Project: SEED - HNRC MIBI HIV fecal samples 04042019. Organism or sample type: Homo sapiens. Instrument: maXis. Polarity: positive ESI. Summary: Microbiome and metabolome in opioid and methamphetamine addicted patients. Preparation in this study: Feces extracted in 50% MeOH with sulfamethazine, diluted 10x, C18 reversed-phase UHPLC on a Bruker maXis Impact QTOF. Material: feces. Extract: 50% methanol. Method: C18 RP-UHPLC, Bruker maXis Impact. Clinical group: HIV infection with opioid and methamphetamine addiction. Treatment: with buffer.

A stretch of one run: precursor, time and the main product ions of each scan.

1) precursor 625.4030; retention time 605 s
m/e|INTENSITY
331.9601|21
393.9800|37
413.9837|21
415.9832|23
455.9933|25
476.0033|25
477.9970|51
540.0113|113
541.0168|24
558.0275|33
622.0372|999
623.0411|231
625.4014|456

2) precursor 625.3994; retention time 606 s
m/e|INTENSITY
393.9756|21
413.9855|20
415.9778|25
455.9971|29
475.9962|22
477.9973|53
540.0138|112
541.0165|24
558.0267|31
622.0366|999
623.0375|254
625.4026|348

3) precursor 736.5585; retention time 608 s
m/e|INTENSITY
184.8928|8
216.9254|8
415.3157|7
436.2878|8
454.2974|37
455.3011|11
456.3041|6
660.5423|6
661.5363|28
662.5248|9
718.5518|17
719.5505|9
720.5530|6
733.5195|25
734.5243|10
736.5584|999

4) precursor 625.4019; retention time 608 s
m/e|INTENSITY
393.9749|32
455.9963|38
475.9998|35
477.9945|40
540.0102|107
541.0092|30
558.0255|28
622.0368|999
623.0409|232
625.4015|450

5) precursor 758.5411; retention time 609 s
m/e|INTENSITY
80.9501|16
216.9260|38
476.2809|60
755.5536|31
756.5473|47
758.5413|999

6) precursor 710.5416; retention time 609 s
m/e|INTENSITY
161.1409|44
206.8986|38
252.1644|58
258.8195|47
277.2235|56
321.2578|58
339.2684|136
414.3092|277
707.4825|44
708.1871|43
710.5411|999

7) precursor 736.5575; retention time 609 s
m/e|INTENSITY
196.8691|5
284.8177|7
342.7813|5
415.3153|5
436.2873|14
454.2976|42
455.2998|24
661.5314|18
662.5346|8
719.5565|9
733.5261|16
734.5334|6
736.5591|999

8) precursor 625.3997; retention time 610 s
m/e|INTENSITY
393.9752|27
455.9926|27
477.9988|37
540.0125|114
541.0181|25
558.0267|34
622.0366|999
623.0399|270
625.4031|403

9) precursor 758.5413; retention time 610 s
m/e|INTENSITY
80.9468|15
196.8661|12
216.9272|14
258.8162|15
476.2769|70
755.5629|20
756.5516|29
758.5399|999

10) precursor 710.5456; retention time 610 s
m/e|INTENSITY
135.1182|53
158.0835|61
211.1494|61
215.1815|87
229.1626|95
229.1992|60
243.1776|65
252.1628|63
257.1919|47
266.1739|57
278.1781|53
304.1884|62
321.2623|200
339.2710|228
414.3055|999
415.3117|160
707.1828|45
710.5435|806

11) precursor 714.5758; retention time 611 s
m/e|INTENSITY
135.1187|60
149.1340|45
158.0831|83
161.1342|58
201.1672|69
203.1470|45
211.1514|66
215.1829|101
229.1624|68
278.1790|44
304.1934|49
321.2631|175
339.2726|321
340.2768|82
414.3050|999
415.3078|329
416.3132|52
711.5443|103

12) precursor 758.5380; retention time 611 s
m/e|INTENSITY
476.2814|86
477.2841|21
532.0304|7
755.5369|8
756.5413|13
757.0358|12
758.5395|999

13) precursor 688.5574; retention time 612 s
m/e|INTENSITY
107.0881|43
158.0834|112
161.1365|52
189.1651|53
201.1682|86
211.1524|43
215.1822|72
243.1794|42
304.1962|52
318.2097|42
321.2617|134
339.2718|325
340.2719|100
414.3061|999
415.3104|255
416.3113|63
685.4378|80
686.4612|51

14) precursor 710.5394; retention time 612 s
m/e|INTENSITY
158.0843|81
161.1354|64
211.1511|53
215.1828|110
229.1623|69
229.2001|49
243.1780|39
243.2157|48
252.1633|42
278.1780|46
304.1938|47
321.2625|152
322.2671|36
339.2731|329
340.2776|59
414.3058|999
415.3075|152
710.5407|311

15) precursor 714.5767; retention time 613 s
m/e|INTENSITY
149.1347|50
158.0836|83
161.1348|53
201.1653|60
211.1519|55
215.1819|113
229.1614|87
229.1989|47
252.1631|51
304.1945|49
321.2617|170
322.2654|57
339.2733|351
340.2766|82
414.3057|999
415.3082|314
416.3125|58
711.5444|79

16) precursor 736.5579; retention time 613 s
m/e|INTENSITY
454.2978|29
455.3075|9
661.5206|21
662.5318|11
718.5440|15
719.5495|9
733.5297|16
734.5302|7
736.5582|999

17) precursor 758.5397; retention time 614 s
m/e|INTENSITY
184.8921|9
254.8272|9
476.2813|121
477.2813|35
755.9046|11
756.5173|29
758.5397|999

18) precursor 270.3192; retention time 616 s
m/e|INTENSITY
186.2241|239
187.2222|37
270.3188|999

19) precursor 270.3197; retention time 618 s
m/e|INTENSITY
102.1295|60
158.1922|32
186.2241|344
187.2257|71
254.2539|42
270.3186|999

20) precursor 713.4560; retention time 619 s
m/e|INTENSITY
149.1349|31
158.0845|37
161.1346|35
184.8926|45
198.8676|28
211.1535|45
215.1821|41
216.9278|35
265.1995|31
304.1966|30
321.2581|61
339.2708|141
340.2768|30
414.3067|307
415.3052|134
416.3079|39
710.5360|56
713.4529|999

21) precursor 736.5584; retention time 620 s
m/e|INTENSITY
80.9500|79
256.8255|46
419.2612|40
454.2990|61
661.5167|45
669.4289|50
677.5139|132
678.5267|75
699.5008|699
700.5043|227
701.5009|71
733.5244|56
736.5584|999

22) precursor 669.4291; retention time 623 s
m/e|INTENSITY
80.9487|31
132.9883|17
196.8667|17
206.8972|19
216.9266|29
226.9563|18
416.3239|19
667.4612|302
667.8009|279
669.4273|999

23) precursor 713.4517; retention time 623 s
m/e|INTENSITY
196.8725|37
208.8919|29
216.9258|42
256.8264|41
339.2734|54
355.2681|49
414.3066|113
415.3015|32
430.3059|34
710.5468|50
713.4548|999

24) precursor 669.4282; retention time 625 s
m/e|INTENSITY
80.9462|19
186.1249|17
226.9510|17
242.8612|17
313.2100|19
416.3198|24
667.4595|392
667.7971|364
669.4272|999

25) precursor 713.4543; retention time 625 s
m/e|INTENSITY
132.9884|28
216.9254|65
264.8596|54
264.9367|28
309.2651|45
355.2656|44
356.2747|39
414.3041|156
430.2986|60
713.4541|999

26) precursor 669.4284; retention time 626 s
m/e|INTENSITY
80.9495|18
208.8922|19
216.9269|18
242.8517|17
252.1598|14
254.8305|19
667.4636|380
667.7946|392
669.4271|999

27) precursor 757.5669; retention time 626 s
m/e|INTENSITY
254.8246|61
342.7843|28
667.4495|27
757.5676|999

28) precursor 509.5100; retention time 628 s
m/e|INTENSITY
90.9780|63
184.8921|110
206.8976|85
226.2205|144
253.2682|211
254.2520|969
255.2554|219
271.2771|139
281.3003|193
282.2440|58
282.2838|999
283.2827|291
299.3080|173
300.3195|48
310.3158|103
311.3193|81
507.3397|56
509.5171|79

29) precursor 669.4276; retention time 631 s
m/e|INTENSITY
80.9491|26
140.9056|23
177.8267|20
196.8652|20
216.9260|29
256.8236|18
667.4600|80
667.7960|167
669.4280|999

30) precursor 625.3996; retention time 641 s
m/e|INTENSITY
216.9241|21
331.9615|23
351.9664|22
393.9761|41
455.9999|30
476.0032|29
477.9963|49
540.0107|142
541.0184|29
558.0235|42
622.0363|999
623.0364|270
625.3998|902

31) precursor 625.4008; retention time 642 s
m/e|INTENSITY
216.9227|25
331.9613|29
355.0750|21
393.9746|25
413.9861|36
415.9803|29
455.9869|27
476.0026|29
477.9952|43
540.0110|126
541.0129|21
558.0228|49
622.0372|999
623.0394|195
625.4007|839

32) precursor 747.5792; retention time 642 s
m/e|INTENSITY
132.9924|32
200.8611|23
216.9253|86
218.9224|23
256.8256|23
747.5827|999

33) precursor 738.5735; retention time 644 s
m/e|INTENSITY
206.8969|29
216.9250|33
226.9559|47
454.3316|31
663.5333|42
669.4177|40
670.4354|41
701.5187|93
702.5229|43
720.5602|46
735.5091|32
738.5746|999

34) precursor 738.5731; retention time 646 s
m/e|INTENSITY
80.9493|119
82.9466|37
216.9258|73
226.9566|41
313.2604|34
414.3106|56
419.2527|59
454.3008|67
669.4303|54
675.4935|41
679.5372|173
680.5339|55
701.5174|999
702.5206|375
703.5203|96
738.5710|971

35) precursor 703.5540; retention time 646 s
m/e|INTENSITY
82.9468|24
165.0920|29
198.8648|24
206.8962|31
216.9205|45
254.8241|31
256.8270|29
277.2212|30
327.2311|36
355.0756|34
357.0704|28
371.1079|27
419.2590|190
420.2585|53
438.2901|25
449.2901|43
701.5129|417
703.5573|999

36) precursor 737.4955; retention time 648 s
m/e|INTENSITY
80.9493|252
82.9454|77
216.9235|60
226.9454|56
264.8589|49
669.4262|98
670.4270|93
675.5002|78
676.4997|49
679.5352|389
680.5373|67
701.4377|44
701.5179|999
702.5198|628
703.5284|175
737.4970|104

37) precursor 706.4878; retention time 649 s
m/e|INTENSITY
177.1131|28
216.9249|47
233.1931|23
409.2782|24
447.2943|25
467.3145|26
496.3318|25
525.3495|26
621.4432|23
679.4614|23
703.5574|181
704.5546|100
706.4906|999

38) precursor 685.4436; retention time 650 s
m/e|INTENSITY
216.9270|6
226.9545|7
625.4030|5
685.4427|999

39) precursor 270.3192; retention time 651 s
m/e|INTENSITY
184.2062|51
186.2225|273
254.2492|110
270.3179|999

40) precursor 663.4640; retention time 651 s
m/e|INTENSITY
216.9249|61
218.9209|48
383.1418|76
439.2089|282
440.2080|69
495.2738|999
496.2757|339
497.2784|68
551.3333|840
552.3347|202
553.3443|47
607.3974|468
607.4823|81
608.4074|165
609.4024|55
659.5285|54
660.5310|225
663.4625|199

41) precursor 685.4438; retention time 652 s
m/e|INTENSITY
685.4431|999
685.5458|17

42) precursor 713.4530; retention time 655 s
m/e|INTENSITY
206.8951|26
216.9263|37
218.9232|54
226.9540|29
258.8197|25
311.3017|28
713.4535|999

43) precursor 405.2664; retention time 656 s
m/e|INTENSITY
405.1775|116
405.2628|999

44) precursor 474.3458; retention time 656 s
m/e|INTENSITY
80.9467|32
175.0360|31
184.9813|35
208.0433|82
209.0535|111
471.3340|39
472.3458|50
474.3443|999

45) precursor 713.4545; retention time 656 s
m/e|INTENSITY
216.9229|69
218.9178|29
300.8945|26
713.4531|999

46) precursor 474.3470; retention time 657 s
m/e|INTENSITY
80.9475|65
138.9056|43
208.0460|162
209.0515|133
471.3324|86
474.3448|999

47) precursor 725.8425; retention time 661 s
m/e|INTENSITY
206.8964|28
216.9275|59
226.9555|42
313.2019|31
351.2337|30
380.2487|31
525.3649|34
669.4206|48
685.4420|999
686.4457|500
687.4507|118
724.3022|28
725.8389|833

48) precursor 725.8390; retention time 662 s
m/e|INTENSITY
80.9487|42
157.1241|39
158.9659|67
206.8995|37
216.9252|76
226.9547|49
264.8567|43
371.2411|42
409.7743|35
438.3011|42
496.8372|42
669.4256|70
685.4418|999
686.4482|609
687.4568|80
723.8870|40
724.0959|49
725.8376|997

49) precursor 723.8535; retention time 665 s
m/e|INTENSITY
99.0789|46
158.9676|55
216.9215|85
447.2990|60
505.3411|47
685.4432|999
686.4474|259
687.4439|74
721.5079|53
721.9952|47

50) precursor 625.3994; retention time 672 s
m/e|INTENSITY
80.9470|20
90.9781|13
158.9634|17
216.9255|20
290.9307|16
353.9670|13
355.0849|14
393.9752|21
413.9782|32
476.0023|65
477.9886|31
540.0112|85
541.0089|22
558.0249|41
621.9386|15
622.0344|630
623.0376|163
625.3990|999

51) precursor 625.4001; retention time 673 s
m/e|INTENSITY
206.8993|14
218.9241|15
226.9526|17
331.9616|16
351.9648|15
355.0745|27
375.2166|14
393.9835|16
415.9769|20
457.9960|16
476.0027|23
477.9922|40
540.0081|83
541.0060|17
558.0258|26
622.0359|570
623.0344|126
625.4000|999

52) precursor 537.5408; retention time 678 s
m/e|INTENSITY
281.2986|155
282.2824|999
283.2861|204
284.2895|25
299.3090|218
300.3122|45
537.5380|29

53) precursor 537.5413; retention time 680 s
m/e|INTENSITY
281.2980|172
282.2829|999
283.2857|212
299.3093|227
300.3134|48
537.5399|29

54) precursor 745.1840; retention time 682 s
m/e|INTENSITY
216.9270|36
331.2010|21
380.2520|30
409.7751|22
438.7908|21
496.8460|23
559.5273|64
560.5263|21
609.4778|25
703.5300|22
741.8925|28
743.5679|22
745.1836|999

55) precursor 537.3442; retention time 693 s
m/e|INTENSITY
80.9473|18
90.9772|17
216.9253|18
281.2987|59
282.2821|494
283.2826|68
299.3063|84
300.3129|23
499.2762|16
537.3451|999

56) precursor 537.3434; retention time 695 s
m/e|INTENSITY
184.9842|14
281.2975|77
282.2811|285
283.2858|51
299.3036|76
300.3159|15
537.3427|999

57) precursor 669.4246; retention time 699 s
m/e|INTENSITY
226.9542|25
669.4225|999

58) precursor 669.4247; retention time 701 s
m/e|INTENSITY
226.9511|30
669.4214|999

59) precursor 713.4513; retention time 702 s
m/e|INTENSITY
206.8920|39
216.9266|44
226.9545|39
713.4487|999

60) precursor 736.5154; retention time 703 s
m/e|INTENSITY
216.9211|52
277.2191|40
537.3427|51
581.3689|53
625.3925|69
669.4234|124
671.4516|42
736.5096|999

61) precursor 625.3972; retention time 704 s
m/e|INTENSITY
156.0764|15
158.9633|15
226.9548|24
299.0628|15
355.0721|27
393.9737|34
395.9698|14
413.9741|14
415.9698|14
455.9930|21
476.0024|21
477.9882|17
540.0128|41
541.0061|21
558.0190|31
622.0324|415
623.0339|144
625.3945|999

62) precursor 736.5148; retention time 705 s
m/e|INTENSITY
158.9647|47
216.9214|79
226.9595|60
233.1887|62
669.4205|96
713.4479|64
733.6946|47
736.5127|999

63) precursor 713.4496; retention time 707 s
m/e|INTENSITY
132.9890|30
158.9690|36
277.2172|40
581.3823|33
713.4496|999

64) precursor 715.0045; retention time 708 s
m/e|INTENSITY
226.9593|33
233.1930|28
625.4037|26
713.4463|999
715.0035|549

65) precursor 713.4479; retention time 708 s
m/e|INTENSITY
216.9229|47
233.1897|31
277.2166|28
341.0288|37
355.0706|36
451.2306|32
625.3853|42
669.4247|41
711.1652|33
711.4053|29
713.4440|999

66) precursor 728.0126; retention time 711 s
m/e|INTENSITY
216.9211|76
273.1662|46
277.2127|71
625.3947|118
626.3987|70
669.4216|74
670.4412|47
685.4436|355
686.4380|123
728.0076|999

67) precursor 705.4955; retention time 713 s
m/e|INTENSITY
216.9261|67
355.0715|52
581.3694|67
705.4902|999

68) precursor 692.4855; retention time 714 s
m/e|INTENSITY
80.9496|58
216.9258|48
218.9207|59
581.3697|56
692.4843|999

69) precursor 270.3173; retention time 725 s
m/e|INTENSITY
100.0768|59
184.2082|54
186.2223|245
254.2487|84
270.3162|999

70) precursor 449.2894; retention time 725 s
m/e|INTENSITY
141.0523|44
184.8903|171
242.8481|46
449.2892|999
